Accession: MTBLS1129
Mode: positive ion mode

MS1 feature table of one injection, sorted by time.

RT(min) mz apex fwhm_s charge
2.90 407.455 1.2e4 3 2
2.90 407.710 1.1e4 2 -
2.90 445.007 8.7e3 2 2
2.90 462.741 7.8e3 2 2
2.90 712.372 4.6e3 3 -
2.91 445.256 1.1e4 2 2
2.91 546.629 9.9e3 2 3
2.91 578.312 6.4e3 3 2
2.91 542.940 6.3e3 2 3
2.91 236.999 5.2e3 31 -
2.91 257.975 4.4e3 3 -
2.91 520.332 3.3e4 2 -
2.91 525.286 2.2e4 2 -
2.91 423.258 9.9e3 2 2
2.91 553.829 7.2e3 2 2
2.91 583.538 4.4e3 3 2
2.92 592.636 1.1e4 2 3
2.92 583.798 9.3e3 3 -
2.92 394.859 8.9e3 2 -
2.92 504.279 4.8e3 1 -
2.93 471.010 3.2e4 3 1
2.93 572.813 1.7e4 2 2
2.93 627.675 1.5e4 2 3
2.93 471.759 1.1e4 2 -
2.93 591.786 7.0e3 1 2
2.93 331.650 6.7e3 2 -
2.93 218.151 5.2e3 8 -
2.93 480.495 5.0e3 2 -
2.93 564.319 2.5e4 3 2
2.93 798.422 8.7e3 2 2
2.93 409.457 6.5e3 2 -
2.93 389.199 5.5e3 3 3
2.93 565.331 5.5e3 3 -
2.93 480.747 5.4e3 2 -
2.93 545.604 5.1e3 2 3
2.94 507.460 1.1e4 2 -
2.94 541.286 9.6e3 2 2
2.94 507.661 7.9e3 2 -
2.94 409.202 6.7e3 3 2
2.94 507.260 6.7e3 3 -
